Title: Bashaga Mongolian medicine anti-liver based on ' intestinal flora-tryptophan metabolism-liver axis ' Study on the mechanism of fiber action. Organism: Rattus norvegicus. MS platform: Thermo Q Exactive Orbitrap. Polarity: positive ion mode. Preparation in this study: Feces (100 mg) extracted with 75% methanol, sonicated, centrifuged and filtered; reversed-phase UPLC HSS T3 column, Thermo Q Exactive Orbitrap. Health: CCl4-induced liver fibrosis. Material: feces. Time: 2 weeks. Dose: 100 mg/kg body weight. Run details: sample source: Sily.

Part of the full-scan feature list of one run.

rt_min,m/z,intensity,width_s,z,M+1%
3.46,232.191,1.5e6,6,-,-
3.46,222.076,7.7e5,17,-,-
3.46,344.254,7.4e5,9,-,-
3.46,269.137,7.4e5,13,-,-
3.46,564.358,7.3e5,9,-,-
3.46,283.115,6.9e5,17,-,-
3.46,313.118,5.9e5,6,-,-
3.46,297.112,5.7e5,9,-,-
3.46,382.131,4.3e5,9,-,-
3.46,289.154,3.8e5,23,-,-
3.46,336.191,3.7e5,19,-,-
3.46,381.191,3.5e5,9,-,-
3.46,178.050,3.4e5,34,-,-
3.46,201.112,3.0e5,13,-,-
3.46,176.071,3.0e5,17,-,-
3.46,268.154,2.4e5,17,-,-
3.50,229.143,6.9e5,11,-,-
3.50,392.218,5.6e5,17,-,-
3.53,181.122,2.3e6,8,-,-
3.53,177.128,1.9e6,8,-,-
3.53,267.120,1.9e6,8,-,-
3.53,411.286,1.6e6,47,1,25
3.53,251.164,1.6e6,8,-,-
3.53,462.288,1.4e6,6,-,-
3.53,149.133,1.1e6,8,-,-
3.53,299.058,1.0e6,8,-,-
3.53,144.175,9.9e5,6,-,-
3.53,250.180,9.0e5,11,-,-
3.53,475.338,8.6e5,8,-,-
3.53,466.291,8.0e5,21,-,-
3.53,150.058,8.0e5,11,-,-
3.53,417.157,7.6e5,8,-,-
3.53,197.081,7.0e5,6,-,-
3.53,245.138,6.4e5,11,-,-
3.53,254.048,5.3e5,8,-,-
3.53,487.349,4.6e5,8,-,-
3.53,150.027,2.8e5,13,-,-
3.53,378.239,2.7e5,13,-,-
3.53,318.181,2.4e5,11,-,-
3.53,431.261,2.4e5,11,-,-
3.53,189.164,2.1e5,8,-,-
3.57,198.128,2.0e6,11,-,-
3.57,484.302,9.2e5,11,-,-
3.57,242.154,6.8e5,8,-,-
3.57,225.123,5.5e5,11,-,-
3.57,433.150,2.3e5,8,-,-
3.60,128.050,1.3e6,8,-,-
3.60,611.344,1.0e6,13,-,-
3.60,422.228,4.1e5,11,-,-
3.60,256.118,3.7e5,11,-,-
3.60,576.437,3.4e5,8,-,-
3.67,133.101,1.8e6,19,-,-
3.67,179.107,1.4e6,11,-,-
3.67,338.069,8.4e5,8,-,-
3.67,225.112,8.3e5,11,-,-
3.67,209.154,7.6e5,13,-,-
3.67,379.306,7.6e5,8,-,-
3.67,266.139,7.5e5,8,-,-
3.67,151.112,7.3e5,11,-,-
3.67,324.089,7.1e5,11,-,-
3.67,429.118,6.9e5,8,-,-
3.67,191.070,5.8e5,13,-,-
3.67,446.294,5.7e5,11,-,-
3.67,223.097,5.3e5,17,-,-
3.67,307.165,4.9e5,15,-,-
3.67,161.096,4.9e5,51,-,-
3.67,174.055,4.3e5,21,-,-
3.67,216.232,4.3e5,8,-,-
3.67,221.081,3.9e5,36,-,-
3.67,111.522,3.8e5,38,-,-
3.71,349.237,2.2e6,26,-,-
3.71,119.086,2.1e6,8,-,-
3.71,205.159,2.0e6,8,-,-
3.71,145.101,1.8e6,11,-,-
3.71,341.102,1.8e6,19,-,-
3.71,187.148,1.8e6,8,-,-
3.71,152.995,1.7e6,68,-,-
3.71,110.522,1.7e6,21,-,-
3.71,270.042,1.6e6,8,-,-
3.71,450.296,1.6e6,8,-,-
3.71,231.138,1.6e6,11,-,-
3.71,415.318,1.5e6,28,1,25
3.71,249.112,1.4e6,17,-,-
3.71,303.170,1.3e6,11,-,-
3.71,131.086,1.2e6,28,-,-
3.71,380.116,1.2e6,8,-,-
3.71,237.149,1.2e6,28,-,-
3.71,196.017,1.1e6,62,-,-
3.71,249.076,1.1e6,8,-,-
3.71,109.023,1.1e6,60,-,-
3.71,219.138,1.1e6,28,-,-
3.71,346.259,1.1e6,8,-,-
3.71,625.359,1.1e6,11,-,-
3.71,275.055,9.2e5,8,-,-
3.71,115.076,8.6e5,8,-,-
3.71,255.159,8.6e5,19,-,-
3.71,235.133,8.3e5,28,-,-
3.71,279.159,8.1e5,38,-,-
3.71,161.133,7.5e5,15,-,-
3.71,330.264,7.5e5,13,-,-
3.71,673.284,7.4e5,11,-,-
3.71,193.050,7.4e5,11,-,-
3.71,435.286,7.1e5,11,-,-
3.71,265.143,7.0e5,30,-,-
3.71,309.181,6.9e5,8,-,-
3.71,166.086,6.7e5,19,-,-
3.71,385.220,6.6e5,15,-,-
3.71,532.268,6.4e5,8,-,-
3.71,390.285,6.2e5,8,-,-
3.71,138.995,6.1e5,41,-,-
3.71,165.091,5.6e5,34,-,-
3.71,293.186,5.5e5,11,-,-
3.71,175.112,5.5e5,32,-,-
3.71,137.096,5.5e5,32,-,-
3.71,185.133,5.4e5,17,-,-
3.71,223.133,5.2e5,47,-,-
3.71,470.265,5.1e5,11,-,-
3.71,117.070,4.9e5,28,-,-
3.71,371.113,4.9e5,28,-,-
3.71,177.164,4.8e5,11,-,-
3.71,167.107,4.8e5,34,-,-
3.71,271.096,4.7e5,15,-,-
3.71,105.070,4.5e5,15,-,-
3.71,111.985,4.4e5,69,-,-
3.71,195.102,4.3e5,23,-,-
3.71,261.149,4.3e5,51,-,-
3.71,347.185,4.2e5,15,-,-
3.71,285.170,4.1e5,8,-,-
3.71,123.081,4.1e5,34,-,-
3.71,100.510,4.1e5,25,-,-
3.71,163.148,4.0e5,8,-,-
3.71,459.343,3.8e5,15,-,-
3.71,129.070,3.7e5,8,-,-
3.71,237.076,3.7e5,8,-,-
3.71,283.154,3.6e5,19,-,-
3.71,107.086,3.5e5,28,-,-
3.71,241.180,3.5e5,8,-,-
3.71,296.149,3.5e5,11,-,-
3.71,153.993,3.5e5,53,-,-
3.71,201.127,3.2e5,8,-,-
3.71,131.534,3.1e5,40,-,-
3.71,147.081,3.1e5,17,-,-
3.71,125.060,2.9e5,13,-,-
3.71,181.015,2.8e5,13,-,-
3.71,115.055,2.8e5,17,-,-
3.71,293.138,2.7e5,17,-,-
3.71,429.246,2.6e5,25,-,-
3.71,153.011,2.6e5,15,-,-
3.71,143.086,2.6e5,8,-,-
3.71,301.180,2.6e5,8,-,-
3.71,387.237,2.6e5,17,-,-
3.71,279.207,2.5e5,11,-,-
3.71,312.181,2.5e5,13,-,-
3.71,280.191,2.5e5,23,-,-
3.74,331.118,1.5e6,15,-,-
3.74,591.317,9.8e5,11,-,-
3.74,149.096,9.3e5,36,-,-
3.74,253.143,8.0e5,21,-,-
3.74,365.196,8.0e5,21,-,-
3.74,349.258,7.8e5,15,-,-
3.74,361.164,7.3e5,8,-,-
3.74,201.055,6.6e5,8,-,-
3.74,363.217,5.8e5,36,-,-
3.74,135.081,5.6e5,43,-,-
3.74,116.107,4.8e5,9,-,-
3.74,297.169,4.6e5,47,-,-
3.74,271.154,4.1e5,17,-,-
3.74,299.185,3.2e5,28,-,-
3.74,257.175,2.6e5,13,-,-
3.74,173.096,2.5e5,23,-,-
3.78,313.237,1.1e6,15,-,-
3.78,205.086,9.5e5,15,-,-
3.78,331.248,8.6e5,13,-,-
3.78,149.060,7.6e5,28,-,-
3.78,335.185,7.5e5,9,-,-
3.78,448.280,7.2e5,11,-,-
3.78,383.204,6.4e5,21,-,-
3.78,416.337,6.0e5,9,-,-
3.78,347.113,5.1e5,21,-,-
3.78,133.065,5.1e5,30,-,-
3.78,277.143,4.2e5,34,-,-
3.78,225.148,4.1e5,23,-,-
3.78,367.248,3.6e5,38,-,-
3.78,403.178,3.5e5,9,-,-
3.78,109.522,3.1e5,49,-,-
3.78,337.163,2.4e5,13,-,-
3.81,385.037,1.7e6,9,-,-
3.81,177.055,1.2e6,15,-,-
3.81,389.159,1.1e6,11,-,-
3.81,426.063,1.0e6,9,-,-
3.81,168.102,8.0e5,11,-,-
3.81,226.107,7.5e5,13,-,-
3.81,208.097,6.5e5,13,-,-
3.81,150.092,6.1e5,11,-,-
3.81,289.180,6.0e5,26,-,-
3.81,371.242,5.9e5,15,-,-
3.81,432.296,4.5e5,11,-,-
3.81,123.041,2.6e5,13,-,-
3.85,348.144,2.4e6,9,-,-
3.85,291.195,2.2e6,28,1,17
3.85,197.081,2.0e6,6,-,-
3.85,439.317,1.9e6,17,1,26
3.85,655.322,1.7e6,9,-,-
3.85,359.149,1.7e6,9,-,-
3.85,151.075,1.6e6,9,-,-
3.85,677.303,1.5e6,9,-,-
3.85,182.081,8.8e5,17,-,-
3.85,530.315,8.3e5,11,-,-
3.85,288.196,8.3e5,6,-,-
3.85,263.164,7.4e5,34,-,-
3.85,323.196,6.8e5,9,-,-
3.85,195.065,6.6e5,15,-,-
3.85,453.297,6.4e5,23,-,-
3.85,273.168,6.2e5,15,-,-
3.85,635.259,5.9e5,9,-,-
3.85,469.149,5.6e5,9,-,-
3.85,621.293,5.3e5,9,-,-
3.85,205.122,4.6e5,30,-,-
3.85,241.143,4.5e5,17,-,-
3.85,427.231,3.7e5,26,-,-
3.85,407.204,3.3e5,28,-,-
3.85,157.101,3.1e5,15,-,-
3.85,493.316,2.9e5,24,-,-
3.85,299.237,2.6e5,11,-,-
3.88,369.225,2.4e6,13,-,-
3.88,393.274,2.4e6,11,-,-
3.88,311.222,2.4e6,17,1,17
3.88,243.088,1.9e6,9,-,-
3.88,445.295,1.1e6,65,-,-
3.88,345.133,1.0e6,11,-,-
3.88,421.258,9.8e5,21,-,-
3.88,329.232,9.3e5,17,-,-
3.88,123.044,7.6e5,15,-,-
3.88,251.128,7.3e5,26,-,-
3.88,304.191,7.0e5,9,-,-
3.88,281.175,6.8e5,32,-,-
3.88,207.102,6.6e5,41,-,-
3.88,472.244,6.6e5,15,-,-
3.88,294.214,6.3e5,26,-,-
3.88,323.185,5.8e5,51,-,-
3.88,436.269,5.6e5,11,-,-
3.88,443.279,5.6e5,71,-,-
3.88,247.133,5.6e5,28,-,-
3.88,501.320,4.9e5,19,-,-
3.88,189.091,4.7e5,30,-,-
3.88,207.138,4.7e5,32,-,-
3.88,315.195,4.5e5,64,-,-
3.88,217.122,4.3e5,64,-,-
3.88,627.339,4.2e5,19,-,-
3.88,339.179,3.9e5,28,-,-
3.88,153.091,3.6e5,56,-,-
3.88,189.127,3.2e5,53,-,-
3.92,237.185,1.9e6,11,-,-
3.92,473.142,1.8e6,9,-,-
3.92,494.310,1.6e6,11,-,-
3.92,442.209,1.4e6,11,1,26
3.92,474.260,1.4e6,9,-,-
3.92,883.411,1.4e6,9,1,57
3.92,905.393,1.3e6,11,1,60
3.92,347.243,1.2e6,13,-,-
3.92,331.227,1.0e6,38,-,-
3.92,476.300,9.8e5,9,-,-
3.92,247.169,8.9e5,21,-,-
3.92,319.227,8.9e5,67,-,-
3.92,265.180,7.3e5,30,-,-
3.92,461.299,7.0e5,13,-,-
3.92,413.251,6.4e5,28,-,-
3.92,283.190,5.9e5,28,-,-
3.92,435.165,5.6e5,11,-,-
3.92,477.320,5.6e5,39,-,-
3.92,125.096,5.5e5,17,-,-
3.92,350.241,5.2e5,23,-,-
3.92,427.205,5.2e5,17,-,-
3.92,376.211,5.1e5,9,-,-
3.92,549.176,5.1e5,11,-,-
3.92,853.401,5.1e5,17,-,-
3.92,419.243,4.6e5,32,-,-
3.92,341.195,4.3e5,23,-,-
3.92,577.301,3.9e5,9,-,-
3.92,273.221,3.7e5,17,-,-
3.92,177.091,3.2e5,64,-,-
3.92,469.293,3.1e5,17,-,-
3.92,581.366,3.0e5,36,-,-
3.92,293.175,2.9e5,54,-,-
3.92,296.230,2.7e5,13,-,-
3.96,299.091,2.1e6,9,-,-
3.96,299.128,1.8e6,11,-,-
3.96,441.202,1.5e6,9,-,-
3.96,333.242,1.5e6,13,-,-
3.96,422.228,1.5e6,9,-,-
3.96,197.117,1.3e6,9,-,-
3.96,421.306,1.2e6,15,1,26
3.96,669.251,1.2e6,9,-,-
3.96,225.076,1.2e6,17,-,-
3.96,675.288,9.4e5,13,-,-
3.96,315.232,9.3e5,17,-,-
3.96,329.138,8.4e5,9,-,-
3.96,233.117,5.8e5,19,-,-
3.96,161.060,5.4e5,26,-,-
3.96,263.128,4.9e5,23,-,-
3.96,409.273,3.6e5,67,-,-
3.96,351.253,3.6e5,11,-,-
3.96,579.350,3.5e5,34,-,-
3.96,433.220,3.3e5,13,-,-
3.96,114.074,3.2e5,34,-,-
3.96,367.227,3.2e5,60,-,-
3.96,311.185,3.1e5,11,-,-
3.96,385.128,2.6e5,23,-,-
3.99,211.096,1.9e6,21,-,-
3.99,517.329,1.2e6,11,1,33
3.99,424.196,1.2e6,9,-,-
3.99,327.217,1.0e6,41,-,-
3.99,467.276,8.5e5,15,-,-
3.99,429.152,8.2e5,9,-,-
3.99,209.081,7.8e5,62,-,-
3.99,251.200,7.7e5,11,-,-
3.99,419.291,7.2e5,26,-,-
3.99,239.055,6.2e5,15,-,-
3.99,269.211,5.4e5,13,-,-
3.99,405.154,4.3e5,17,-,-
3.99,430.226,4.2e5,19,-,-
3.99,403.139,4.2e5,28,-,-
3.99,387.144,3.9e5,41,-,-
3.99,357.242,3.9e5,43,-,-
3.99,409.220,3.3e5,63,-,-
3.99,425.215,3.1e5,34,-,-
3.99,139.018,2.8e5,24,-,-
4.03,602.223,2.3e6,11,1,41
4.03,432.241,1.9e6,15,-,-
4.03,639.290,1.9e6,11,1,40
4.03,480.317,1.8e6,11,-,-
4.03,887.443,1.8e6,9,-,-
4.03,367.210,1.6e6,28,-,-
4.03,444.225,1.5e6,9,-,-
4.03,403.353,1.5e6,13,-,-
4.03,567.186,1.4e6,13,-,-
4.03,394.186,1.4e6,9,-,-
4.03,363.180,1.3e6,11,-,-
4.03,181.086,1.2e6,24,-,-
4.03,661.273,1.2e6,11,-,-
4.03,335.222,1.2e6,60,1,22
4.03,399.142,9.8e5,15,-,-
4.03,327.159,9.8e5,9,-,-
4.03,323.258,8.4e5,30,-,-
4.03,279.123,8.0e5,9,-,-
4.03,207.065,7.7e5,56,-,-
4.03,411.235,7.6e5,26,-,-
4.03,303.232,7.0e5,58,-,-
4.03,607.178,7.0e5,9,-,-
4.03,607.312,6.6e5,9,-,-
4.03,657.289,6.0e5,9,-,-
4.03,565.371,5.5e5,26,-,-
4.03,326.196,5.1e5,26,-,-
4.03,343.118,4.6e5,17,-,-
4.03,595.266,4.6e5,23,-,-
4.03,305.247,4.6e5,34,-,-
4.03,375.216,4.0e5,69,-,-
4.03,153.055,4.0e5,34,-,-
4.03,299.201,3.9e5,28,-,-
4.03,305.175,3.7e5,49,-,-
4.03,341.269,3.7e5,34,-,-
4.03,389.123,3.7e5,11,-,-
4.03,379.211,3.4e5,13,-,-
4.03,123.117,3.1e5,32,-,-
4.03,357.134,3.1e5,34,-,-
4.03,171.117,3.0e5,34,-,-
4.03,309.169,2.9e5,26,-,-
4.03,219.102,2.8e5,39,-,-
4.06,635.307,2.1e6,17,1,42
4.06,585.196,5.2e5,17,-,-
4.06,321.169,5.2e5,13,-,-
4.06,221.117,4.1e5,30,-,-
4.06,458.334,4.0e5,9,-,-
4.06,375.253,3.0e5,28,-,-
4.06,491.300,2.9e5,80,-,-
4.06,433.258,2.8e5,17,-,-
4.14,146.060,2.3e6,9,-,-
4.14,459.162,1.6e6,11,-,-
4.14,130.065,1.5e6,9,-,-
4.14,637.275,1.5e6,6,-,-
4.14,184.206,1.2e6,9,-,-
4.14,514.319,1.2e6,11,-,-
4.14,414.306,1.0e6,15,-,-
4.14,423.274,9.7e5,37,-,-
4.14,442.711,6.8e5,17,-,-
4.14,271.206,6.6e5,39,-,-
4.14,405.190,5.7e5,21,-,-
4.14,409.310,4.8e5,41,-,-
4.14,253.195,4.7e5,6,-,-
4.14,419.170,4.5e5,43,-,-
4.14,443.241,3.6e5,13,-,-
4.14,319.190,3.2e5,39,-,-
4.14,371.242,2.4e5,11,-,-
4.17,609.327,1.9e6,13,1,38
4.17,285.076,1.8e6,6,-,-
4.17,361.284,1.8e6,13,-,-
4.17,298.073,1.3e6,6,-,-
4.17,365.232,1.2e6,11,-,-
4.17,139.112,1.2e6,11,-,-
4.17,202.216,1.2e6,9,-,-
